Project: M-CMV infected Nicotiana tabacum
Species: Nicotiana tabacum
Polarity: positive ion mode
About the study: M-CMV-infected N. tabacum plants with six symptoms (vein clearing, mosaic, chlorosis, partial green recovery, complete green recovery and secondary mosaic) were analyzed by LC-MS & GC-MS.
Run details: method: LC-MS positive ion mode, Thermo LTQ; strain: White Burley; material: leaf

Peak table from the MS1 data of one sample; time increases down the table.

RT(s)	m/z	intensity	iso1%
340	835.8	2.3e4	-
340	934.9	2.1e4	-
341	538.2	8.5e4	37
341	676.7	2.4e4	-
341	797.9	2.3e4	-
341	200.2	2.2e4	-
341	989.8	4.6e4	-
341	757.7	4.5e4	-
341	417.5	4.1e4	-
341	749.7	4.0e4	75
341	758.7	3.8e4	-
341	854.6	2.8e4	-
341	623.5	2.3e4	-
341	287.2	2.2e4	-
342	391.2	5.4e4	-
342	879.6	5.4e4	-
342	323.4	4.4e4	-
342	585.6	3.7e4	-
342	584.6	3.5e4	-
342	853.6	3.1e4	-
342	852.6	3.1e4	-
342	418.5	2.5e4	-
342	193.0	2.2e4	-
342	369.3	2.2e4	-
342	780.2	9.7e4	-
342	349.4	9.4e4	-
342	376.5	4.8e4	-
342	567.5	3.0e4	-
342	951.9	3.0e4	-
342	403.4	2.5e4	-
342	233.3	2.4e4	-
342	901.5	2.4e4	-
342	861.9	2.4e4	-
342	984.4	2.1e4	-
342	354.3	1.2e5	-
342	300.4	5.5e4	-
342	708.7	3.8e4	-
342	298.4	3.5e4	-
342	600.7	2.7e4	-
342	568.5	2.1e4	-
343	915.8	3.6e4	65
343	607.5	3.2e4	-
343	709.7	2.9e4	-
343	896.8	2.2e4	-
343	824.4	1.1e5	57
343	305.5	1.0e5	-
343	566.0	4.8e4	-
343	534.3	4.7e4	-
343	608.5	2.9e4	-
343	611.3	2.7e4	-
343	881.8	2.7e4	-
343	427.5	2.1e4	-
344	311.4	1.2e5	21
344	833.1	7.9e4	59
344	880.0	7.6e4	-
344	702.6	7.6e4	-
344	303.4	7.4e4	-
344	544.3	5.2e4	-
344	687.3	4.9e4	-
344	543.7	3.4e4	-
344	545.2	3.0e4	-
344	975.3	2.8e4	-
344	532.5	2.3e4	-
344	546.3	2.2e4	-
344	645.6	2.1e4	66
344	352.1	9.7e4	-
344	705.8	8.1e4	-
344	568.0	4.3e4	-
344	559.5	3.8e4	-
344	692.5	3.3e4	-
344	690.8	2.4e4	-
344	570.0	2.1e4	-
344	95.7	1.0e5	-
344	773.6	4.6e4	62
344	821.8	2.7e4	-
345	783.7	1.2e5	50
345	970.4	9.5e4	61
345	822.7	4.7e4	-
345	848.2	3.3e4	-
345	448.3	3.3e4	-
345	913.8	2.9e4	-
345	617.7	2.9e4	-
345	688.4	2.4e4	-
345	837.2	2.3e4	-
345	745.8	2.2e4	-
345	122.4	2.1e4	-
345	785.8	1.1e5	-
345	904.1	3.8e4	-
345	883.5	3.3e4	72
345	854.0	2.7e4	-
345	897.8	2.3e4	-
346	632.6	8.0e4	-
346	779.9	6.1e4	61
346	964.8	5.1e4	31
346	963.8	3.5e4	-
346	904.6	2.9e4	-
346	693.7	2.6e4	40
346	710.4	2.5e4	-
346	583.7	2.4e4	-
346	298.4	2.4e4	-
346	202.1	2.2e4	-
346	692.0	2.0e4	-
346	879.1	3.1e4	-
346	946.0	2.9e4	-
346	745.4	2.8e4	-
346	859.8	2.4e4	-
346	507.6	2.0e4	-
346	633.7	8.9e4	-
346	680.9	7.0e4	-
346	678.6	6.0e4	59
346	750.7	5.0e4	-
346	614.5	3.8e4	-
346	508.5	2.3e4	-
346	878.5	2.3e4	-
346	629.8	2.3e4	-
346	922.7	2.1e4	-
347	909.8	7.0e4	-
347	677.5	4.9e4	-
347	313.5	3.7e4	23
347	948.4	3.6e4	-
347	481.6	3.4e4	-
347	809.0	3.0e4	-
347	689.8	3.0e4	-
347	973.4	2.8e4	94
347	369.4	2.7e4	-
347	744.1	2.4e4	-
347	978.8	2.4e4	-
347	998.0	2.3e4	-
347	601.5	1.1e5	52
347	772.5	8.7e4	-
347	273.4	6.0e4	-
347	509.6	3.7e4	-
347	516.5	3.2e4	-
347	833.9	2.7e4	-
347	505.4	2.3e4	42
347	400.2	2.3e4	-
347	914.8	2.3e4	-
348	973.9	8.5e4	87
348	822.3	5.9e4	-
348	967.6	3.0e4	-
348	917.8	2.7e4	-
348	798.7	2.6e4	-
348	285.3	2.5e4	-
348	408.3	1.1e5	34
348	385.5	3.9e4	-
348	763.4	3.4e4	-
348	792.7	3.3e4	-
348	764.5	3.2e4	-
348	969.0	2.9e4	-
348	862.7	2.6e4	-
348	628.5	2.3e4	-
348	979.9	2.1e4	-
349	584.7	5.7e4	-
349	787.7	4.7e4	-
349	788.9	4.3e4	-
349	585.6	4.3e4	-
349	300.3	4.2e4	-
349	699.2	3.5e4	-
349	881.8	3.4e4	-
349	609.6	3.1e4	-
349	962.4	2.6e4	-
349	735.4	2.4e4	-
349	325.4	2.3e4	-
349	846.4	2.2e4	86
349	393.4	2.1e4	-
349	778.8	1.1e5	-
349	546.6	1.1e5	-
349	547.7	8.5e4	-
349	903.5	3.0e4	-
349	836.7	2.5e4	-
350	941.8	9.0e4	55
350	504.4	6.4e4	-
350	523.6	4.7e4	-
350	969.8	3.7e4	45
350	496.5	2.5e4	-
350	553.6	2.3e4	-
350	482.4	2.1e4	-
350	495.6	2.0e4	-
350	556.5	5.7e4	34
350	936.5	4.3e4	46
350	452.5	4.3e4	39
350	270.4	4.1e4	-
350	360.3	3.9e4	-
350	287.3	3.8e4	-
350	561.6	3.7e4	37
350	963.9	3.1e4	50
350	361.5	2.7e4	-
350	586.5	2.4e4	-
351	829.8	6.3e4	-
351	766.7	3.6e4	66
351	413.5	2.8e4	-
351	244.2	5.9e4	-
352	766.2	7.1e4	33
352	364.4	3.9e4	-
352	359.8	3.5e4	-
352	904.7	3.1e4	-
352	490.3	2.8e4	-
352	823.6	2.7e4	-
352	714.5	2.7e4	67
352	794.8	2.6e4	-
